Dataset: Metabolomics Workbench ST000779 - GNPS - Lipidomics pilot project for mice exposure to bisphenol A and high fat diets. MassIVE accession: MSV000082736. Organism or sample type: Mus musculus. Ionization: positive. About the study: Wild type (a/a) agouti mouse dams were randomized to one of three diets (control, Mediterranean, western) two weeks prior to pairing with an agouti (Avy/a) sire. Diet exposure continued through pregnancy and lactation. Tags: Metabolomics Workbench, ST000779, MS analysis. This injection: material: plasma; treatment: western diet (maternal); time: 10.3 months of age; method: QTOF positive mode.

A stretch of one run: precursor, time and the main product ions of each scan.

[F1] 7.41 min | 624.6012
59.0636=2; 215.1436=1; 217.0189=3; 223.0513=3; 241.0599=1; 264.2694=3; 271.2070=4; 279.1154=13; 297.1265=2; 335.1790=9; 343.0895=2; 361.0969=1; 411.0435=2; 429.0460=1; 437.1279=2; 493.1915=2; 549.2535=2; 605.3163=100

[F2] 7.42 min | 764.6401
184.0731=73; 185.0767=22; 186.0777=9; 262.2542=9; 264.2683=19; 279.1134=5; 335.1812=4; 549.2552=4; 579.5357=38; 584.5794=8; 605.3140=100; 623.5608=4; 624.5876=35; 705.5175=3; 762.2020=4

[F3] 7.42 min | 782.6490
184.0734=46; 262.2538=4; 264.2688=4; 577.5222=2; 579.5359=6; 584.5799=3; 588.5274=2; 599.5050=5; 602.5898=10; 605.3126=4; 620.5949=1; 641.5775=3; 723.4944=7; 764.6200=100; 780.0990=2

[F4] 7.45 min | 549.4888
195.0356=100; 264.2709=2; 265.2704=2; 310.9971=2; 329.0065=2; 371.0536=23; 389.0647=6; 549.4848=23

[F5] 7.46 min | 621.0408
232.9814=5; 262.2531=6; 269.0045=4; 285.2424=5; 311.2594=5; 313.2742=8; 324.9073=5; 339.2899=6; 342.9182=7; 360.9285=7; 427.0097=37; 445.0222=60; 549.4866=49; 584.4721=8; 584.5256=8; 602.5839=8; 603.0295=47; 621.0390=100

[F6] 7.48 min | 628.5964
217.0174=100; 217.1079=1; 262.2527=10; 264.2690=21; 280.2631=2; 282.2686=1; 371.1053=1; 546.3577=1; 610.5958=5; 611.4566=2; 628.6020=54

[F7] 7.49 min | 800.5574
184.0732=100; 185.0758=11; 217.0172=2; 411.0481=3; 412.0488=4; 628.6028=3; 632.5715=10; 659.5398=3; 757.5125=8; 773.6520=92; 782.6590=4; 798.1362=2; 800.5553=16

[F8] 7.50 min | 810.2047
184.0732=10; 557.1622=2; 616.1762=86; 627.5320=2; 751.5258=4; 800.5574=3; 800.6726=18; 807.6411=1; 810.2057=100

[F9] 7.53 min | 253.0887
59.0639=39; 88.9369=2; 116.9684=34; 134.9787=3; 152.9892=2; 195.0364=100; 196.0402=4; 253.0890=10

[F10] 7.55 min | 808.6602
146.9815=1; 184.0735=27; 262.2535=2; 603.5333=3; 610.5917=1; 614.1819=7; 625.5176=12; 628.6019=4; 661.5539=2; 749.5087=17; 759.5328=4; 790.6564=10; 802.6329=100; 806.0325=2

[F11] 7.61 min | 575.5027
165.0908=6; 177.0917=3; 191.1084=2; 199.1099=2; 201.1304=2; 205.1237=3; 217.1227=1; 289.2182=3; 317.2557=1; 345.2832=2; 401.3486=2; 411.3696=3; 427.3570=2; 429.3731=100; 483.3569=3; 483.3869=35; 483.4586=2; 575.5057=61

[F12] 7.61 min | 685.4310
337.2726=3; 339.2885=3; 393.0404=2; 440.2097=2; 441.2071=2; 495.2685=2; 496.2712=6; 497.2700=7; 552.3312=4; 553.3361=8; 601.5185=11; 608.3948=2; 609.3964=8; 619.5294=2; 636.5532=3; 650.5896=1; 665.4991=100; 685.4351=55

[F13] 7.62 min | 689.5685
337.2721=7; 389.3067=6; 496.2686=6; 497.2831=4; 552.3316=4; 553.3340=4; 601.5146=9; 609.3958=5; 636.5500=5; 650.5695=5; 665.4883=83; 669.5373=8; 685.4349=88; 686.4329=100; 686.5350=3; 686.5724=10; 686.5980=5; 689.5639=24

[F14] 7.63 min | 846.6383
184.0731=15; 663.5671=1; 665.4650=1; 665.5107=1; 685.4365=2; 686.4374=2; 689.5683=1; 748.6202=18; 787.5594=5; 788.6158=16; 843.9560=1; 846.6368=100

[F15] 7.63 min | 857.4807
184.0729=8; 195.0354=26; 748.6227=4; 754.5482=1; 787.5599=8; 788.6190=18; 798.5102=1; 799.6686=2; 846.6364=100; 857.4818=42

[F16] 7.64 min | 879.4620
184.0716=4; 195.0364=34; 217.0174=5; 674.5267=3; 685.4393=30; 748.6167=4; 754.5542=5; 787.5507=3; 787.5822=4; 788.6158=17; 788.6652=3; 798.5134=5; 799.6668=4; 846.6401=86; 857.4844=100; 857.5808=18; 857.6649=6; 879.4619=27

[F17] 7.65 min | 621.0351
146.8711=1; 232.9835=2; 250.9915=3; 265.2492=2; 268.9989=1; 274.9772=2; 338.2212=2; 338.2555=1; 339.2896=100; 342.9182=3; 427.0119=12; 444.9894=1; 445.0209=14; 602.5172=2; 603.0261=10; 603.0699=2; 621.0404=16

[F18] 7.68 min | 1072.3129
184.0742=5; 299.0621=4; 355.0704=15; 359.0267=2; 371.0995=15; 429.0878=10; 445.1185=11; 503.1074=5; 645.4910=2; 648.6283=9; 666.6400=18; 769.4836=3; 785.5419=4; 787.6660=35; 828.5822=34; 828.6470=80; 1037.2817=8; 1072.3064=100

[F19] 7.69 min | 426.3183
57.0723=2; 86.0990=5; 104.1094=5; 118.9226=5; 136.9312=9; 162.9465=100; 180.9550=27; 184.0644=5; 184.0727=10; 198.9665=15; 216.9803=7; 222.0251=18; 240.0300=17; 258.0455=4; 264.2673=60; 382.1875=10; 400.1981=5

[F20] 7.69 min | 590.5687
162.9492=37; 180.9576=36; 180.9791=4; 184.0755=7; 195.1224=49; 198.9679=42; 216.9788=7; 240.0323=12; 258.0450=17; 262.2465=4; 264.2704=83; 266.2972=6; 404.3245=11; 420.3249=9; 426.3034=7; 528.3004=10; 528.3239=31; 590.5724=100

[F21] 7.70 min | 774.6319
184.0728=24; 339.2898=5; 392.2926=3; 426.3173=1; 589.5546=2; 601.5192=10; 712.5764=1; 730.5742=14; 772.1930=1; 774.6362=100

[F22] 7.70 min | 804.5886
184.0735=6; 322.3476=1; 335.3311=1; 385.2736=23; 420.3234=11; 426.3193=1; 508.2807=2; 601.5201=2; 621.4833=1; 641.5821=1; 663.5682=6; 730.5724=2; 761.5461=3; 774.5355=1; 774.6385=39; 786.5875=1; 802.0640=1; 804.5891=100

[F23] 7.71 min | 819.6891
184.0736=37; 185.0767=8; 186.0780=3; 636.6266=2; 760.6146=4; 761.5889=3; 797.6841=3; 814.6953=2; 815.6153=2; 815.6918=100; 819.6848=46

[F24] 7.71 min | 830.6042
184.0736=13; 185.0777=2; 385.2729=11; 446.3419=5; 630.6221=1; 636.6306=7; 647.5031=2; 689.5818=3; 760.6248=14; 761.5881=6; 770.5377=1; 771.4850=2; 787.5646=1; 797.6776=1; 815.6921=78; 819.6812=100; 827.9478=2; 830.5985=85

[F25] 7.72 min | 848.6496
184.0733=15; 630.6176=1; 652.5997=28; 776.5934=36; 790.6329=24; 835.6683=57; 845.9843=1; 848.6539=100

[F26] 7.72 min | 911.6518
184.0731=17; 652.5971=6; 776.5912=9; 790.6274=31; 835.6663=18; 845.9719=1; 848.6536=100; 911.6525=41

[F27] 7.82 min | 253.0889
59.0640=41; 88.9375=2; 116.9688=37; 134.9787=3; 152.9893=2; 195.0365=100; 217.0189=14; 253.0896=10

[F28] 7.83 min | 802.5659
184.0733=19; 185.0769=3; 322.3498=2; 337.2731=4; 339.2903=2; 361.2729=22; 420.3273=15; 484.2779=2; 597.4839=4; 615.5691=2; 639.5699=7; 686.5740=3; 721.4711=3; 756.5867=22; 759.5275=2; 762.5756=2; 780.5881=100; 802.5687=11

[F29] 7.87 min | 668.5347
100.1116=6; 252.2731=3; 264.2688=62; 282.2812=10; 295.1925=3; 296.1970=2; 586.5904=3; 591.4953=55; 600.6122=3; 604.6049=48; 608.4663=7; 612.6090=6; 622.6080=7; 630.6161=100; 648.5934=7; 648.6315=15; 650.6444=4; 668.5261=28

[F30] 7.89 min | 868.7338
184.0730=16; 264.2679=23; 282.2798=2; 557.1644=2; 600.6122=2; 612.6086=11; 614.6270=2; 616.1756=20; 627.5315=3; 630.6171=31; 669.6145=4; 751.5269=3; 751.5688=2; 792.6716=59; 810.2050=7; 810.6018=100; 810.6769=15; 868.7324=69
